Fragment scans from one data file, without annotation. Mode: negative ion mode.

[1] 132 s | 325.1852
325.1846	999
264.2222	11
183.0119	18
88.0847	9
85.8799	10
83.9367	10
51.9649	8

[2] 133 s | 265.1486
265.1480	999
96.9601	277

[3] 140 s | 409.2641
409.2636	999
311.1698	329
96.9599	58
73.0671	17
54.9658	15

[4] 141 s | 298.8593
133.0359	999
63.0153	930
60.9971	994
56.0494	964

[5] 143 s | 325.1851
325.1848	999
115.9320	9
87.9139	8

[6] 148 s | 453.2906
453.2897	999
397.3801	27
336.8260	24
258.8293	20
247.0289	24
205.7988	21
96.9601	46
82.9877	19

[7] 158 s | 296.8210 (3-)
296.8199	212
279.8099	43
278.8099	999
216.8542	51
178.8840	32
176.9363	264
78.9588	113

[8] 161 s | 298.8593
280.8433	135
280.8096	999
218.8523	141
215.2063	102
78.9586	175

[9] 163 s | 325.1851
325.1845	999
311.6730	13
306.8178	20
216.8537	12
193.8132	11
183.0119	20
171.9225	11
68.0644	12

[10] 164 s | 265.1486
265.1480	999
198.8661	11
96.9601	306

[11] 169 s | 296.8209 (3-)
296.8202	195
279.8098	42
278.8097	999
216.8543	66
196.8951	33
178.8843	31
176.9360	181
91.3238	23
78.9587	97

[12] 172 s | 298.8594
291.0550	99
280.8091	999
196.8927	104
85.9179	79
78.9588	164
57.9250	70

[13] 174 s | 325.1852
325.1846	999
302.9248	14
183.0117	18
117.0518	13

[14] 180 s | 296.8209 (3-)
296.8206	161
279.8099	57
278.8098	999
216.8543	57
196.8950	37
178.8840	27
176.9361	246
78.9586	98

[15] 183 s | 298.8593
280.8395	212
280.8092	999
269.2893	214
189.0843	216
144.0959	200
82.0016	193
78.9587	277
71.9423	184

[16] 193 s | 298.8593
280.8095	999
78.9586	251
61.0537	184

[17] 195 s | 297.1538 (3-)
707.8599	20
297.1533	600
279.8102	174
278.8098	999
216.8537	58
196.8948	26
176.9362	368
158.9254	20
78.9588	125

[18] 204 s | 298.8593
280.8093	999
238.8997	170
221.9856	174
78.9587	204
65.9958	152

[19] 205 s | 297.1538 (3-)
297.1536	493
279.8102	221
278.8099	999
216.8541	56
196.8957	42
178.8848	46
176.9363	362
91.3173	35
78.9588	122

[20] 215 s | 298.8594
280.8096	999
246.3692	172
212.8486	204
97.4490	150
96.7471	175
91.3237	801
80.5334	141
57.3082	152

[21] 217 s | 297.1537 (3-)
297.1533	626
279.8101	243
278.8839	23
278.8098	999
216.8542	32
196.8947	26
178.8837	31
176.9361	424
158.9253	32
78.9587	152

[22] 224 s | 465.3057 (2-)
713.8841	36
671.8699	39
474.8409	42
465.3047	999
367.7771	39
309.0331	37
228.9681	37
155.4945	34
130.6374	38
96.9596	37
68.6565	33

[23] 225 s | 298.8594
280.8102	999
190.0268	485
93.8772	357

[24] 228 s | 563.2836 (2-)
466.3091	80
465.3051	999
96.9602	47

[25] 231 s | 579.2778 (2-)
482.3044	59
481.2999	999
96.9601	53
91.3248	28

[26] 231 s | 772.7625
695.4890	535
541.6503	494
539.9222	498
478.8283	999
460.8142	603
442.8079	898
218.8554	432
176.9357	489
116.0031	493
63.0400	366

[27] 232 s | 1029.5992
465.3046	999

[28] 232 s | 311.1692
311.1692	999
168.9899	19
102.8991	15
101.8677	16

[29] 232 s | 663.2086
467.2975	26
355.8278	20
196.8951	999
178.8847	254
96.9695	23

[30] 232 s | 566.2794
469.3076	41
468.3073	999
467.3064	100
466.3076	171
352.8128	32
98.9558	79
96.9601	73

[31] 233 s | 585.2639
585.2606	58
478.9403	45
466.3090	59
465.3051	999
312.7166	37
298.9233	35
112.8963	28
96.9700	35
96.9601	168
89.8923	30
83.9691	27
55.9317	25
55.0541	25

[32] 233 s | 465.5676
96.9602	999

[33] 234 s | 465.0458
96.9601	999

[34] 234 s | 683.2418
585.2640	365
465.3042	999
448.8490	60
96.9698	105
53.9890	37

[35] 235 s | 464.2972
96.9602	999

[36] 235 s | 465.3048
465.3052	999
96.9602	306

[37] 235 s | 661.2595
466.3073	52
465.3047	999
378.2891	30
248.0690	30
194.9012	68
157.8527	29
96.9694	62
86.0021	30

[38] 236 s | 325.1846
325.1848	999
304.1783	17
196.9082	15
184.2277	13
57.9470	12

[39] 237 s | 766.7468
760.3112	405
712.3513	248
472.8131	571
454.8033	489
436.7914	999
194.9466	440
155.0981	241
141.9283	221
96.9697	831
69.0664	272
66.9653	241

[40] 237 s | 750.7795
542.3333	209
456.8464	999
438.8360	769
420.8261	364
402.8142	170
307.0465	197
213.0646	183
194.9479	233
174.0350	179
126.0371	185
113.0100	152
102.9890	151
96.9695	342

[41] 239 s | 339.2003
339.1996	999
298.8352	35
284.8276	35
219.0513	38
195.1522	34
56.9725	30

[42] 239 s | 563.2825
466.3079	70
465.3050	999
96.9601	98

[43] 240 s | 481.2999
481.2999	999
429.8914	26
288.1998	24
136.8984	22
96.9601	238
73.0954	22
59.9427	19
53.0436	22

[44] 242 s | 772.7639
460.8158	999
442.8050	459
276.7596	273
171.2725	269
88.1591	240
68.7087	246

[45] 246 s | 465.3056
465.3048	999
96.9601	282

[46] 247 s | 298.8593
280.8091	999
270.3140	721
264.9647	955
78.0403	707
71.0564	727

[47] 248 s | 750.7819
540.9848	136
456.8465	999
438.8356	197
420.8238	224
235.9841	112
216.9281	170
205.9479	125
194.9463	185
96.9697	265
55.0684	90
54.0780	90

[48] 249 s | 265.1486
265.1482	999
96.9602	291
91.3173	31
62.0393	7

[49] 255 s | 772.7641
478.8231	999
460.8158	654
457.0448	648
442.8042	748
243.7316	616
206.9629	506
180.0610	507
176.9380	591
172.0078	551
117.0146	490
96.9693	665

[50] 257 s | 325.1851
325.1847	999
281.0451	11
280.8429	11
258.1316	10
156.8387	10
154.0477	10
113.8419	11
85.9395	10
85.8968	8

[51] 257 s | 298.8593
292.8501	864
289.7704	778
232.9939	762
208.9497	999
151.9459	759
142.8924	711
65.9634	594
62.0596	561

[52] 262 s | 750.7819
541.5432	108
534.4240	162
490.7807	141
456.8486	999
438.8376	252
420.8242	241
318.8763	126
216.9268	131
194.9470	130
176.9370	158
168.2198	126
152.8918	101
151.8055	93
131.8601	106
128.8327	126
125.9230	102
96.9697	459
63.9230	100

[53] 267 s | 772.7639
726.6864	775
558.7916	999
442.8039	984
430.2371	782
180.9404	651
174.1506	669
156.9259	648
96.9692	919

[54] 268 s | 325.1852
325.1847	999
254.7851	10
211.0970	11
183.0124	20
177.1939	10
114.1236	10
56.9531	8

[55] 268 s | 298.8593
255.8963	999
97.8828	796

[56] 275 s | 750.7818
456.8474	999
438.8333	598
420.8260	690
402.8175	158
330.1723	127
194.9468	243
180.8774	122
176.9360	186
121.9908	123
96.9696	291
90.0274	113

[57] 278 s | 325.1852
325.1846	999
316.5943	11
265.4990	11
225.0193	9
183.0115	14
129.4021	10
91.3242	45

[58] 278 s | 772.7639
558.2147	602
486.2059	505
478.8283	777
460.8158	999
451.0282	508
442.8083	934
424.7972	523
373.9065	481
280.0055	462
194.9465	556
154.8149	465
96.9692	712
62.9023	411

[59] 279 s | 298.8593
189.5312	903
152.2859	999
86.3199	856
72.0402	876

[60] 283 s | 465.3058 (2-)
686.8837	45
653.2446	42
514.1970	43
485.0359	43
465.3037	999
295.1415	45
287.9393	41
278.0346	37
163.6107	36
161.6688	39
117.1609	37
96.9602	227
91.3248	81
73.4302	35
70.5874	38
70.4596	33
68.7233	32

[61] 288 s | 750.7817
648.0276	152
531.9882	136
505.2457	128
456.8468	999
438.8367	245
428.3454	122
420.8258	670
216.9283	175
194.9466	207
176.9364	252
163.8509	115
122.8907	113
96.9697	483

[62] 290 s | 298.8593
254.5163	506
164.7357	452
91.3156	999
79.4413	508
71.6117	475
68.7400	414
63.1018	416

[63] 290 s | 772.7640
655.1006	181
576.8085	260
569.7603	190
500.8443	175
478.8290	369
460.8175	297
442.8060	999
440.1223	172
424.7950	191
376.0355	179
206.8979	162
138.8614	188
109.0912	148
96.9695	325
87.8640	167

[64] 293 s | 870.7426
576.8081	754
478.8296	792
442.8087	999
442.2798	688
373.9782	595
324.0451	698
277.8682	614
198.8025	538
96.9698	695
84.8937	490

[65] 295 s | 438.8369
215.9288	199
104.2294	177
96.9696	999
80.8138	160
78.9586	231
78.7176	158
75.3513	157
64.5376	163
59.5818	162
56.7614	142

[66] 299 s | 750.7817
574.7406	112
541.6566	119
456.8464	999
438.8343	178
420.8256	526
318.8752	132
216.9289	157
198.9201	106
194.9471	124
192.0473	84
176.9360	190
96.9696	222
92.0970	88
79.9843	87

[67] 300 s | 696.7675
521.8128	937
425.3367	970
342.7911	939
238.8583	997
183.2180	999
140.0814	924

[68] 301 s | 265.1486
265.1483	999
103.9024	8
96.9601	253

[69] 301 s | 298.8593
210.3160	999
137.3006	828
95.4083	864
81.3128	885
78.0782	825
75.9262	948
59.1468	802

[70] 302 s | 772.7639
730.6241	306
718.2397	338
598.5223	312
576.8140	396
478.8280	942
460.8184	547
442.8062	999
196.8520	269
110.0851	269
106.1336	233
96.9694	330
80.9807	226
56.9379	189

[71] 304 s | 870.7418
677.0042	999
120.0584	942
103.1242	830
62.9000	862

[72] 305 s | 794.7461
770.1901	999
759.4355	984
420.4497	983
262.2723	933
173.8786	814
94.0697	814

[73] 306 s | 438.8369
372.8884	240
100.3341	228
99.6605	194
96.9696	999
80.3199	197
73.4078	259
72.5456	228
59.0796	202
55.4936	186
53.7025	208
51.6443	181

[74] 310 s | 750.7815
748.3982	134
694.7750	154
456.8423	999
438.8346	524
420.8238	541
216.9284	182
194.9477	175
176.9364	149
135.0632	115
128.8887	122
96.9697	618
82.0694	117

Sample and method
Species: Homo sapiens
Acquired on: Thermo Q Exactive Orbitrap
Preparation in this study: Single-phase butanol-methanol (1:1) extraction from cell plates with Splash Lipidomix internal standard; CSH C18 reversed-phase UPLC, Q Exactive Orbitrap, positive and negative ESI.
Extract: butanol-methanol (1:1)
Method: negative polarity, reversed-phase C18
Strain: LNCaP AI
Material: LNCaP AI cells
This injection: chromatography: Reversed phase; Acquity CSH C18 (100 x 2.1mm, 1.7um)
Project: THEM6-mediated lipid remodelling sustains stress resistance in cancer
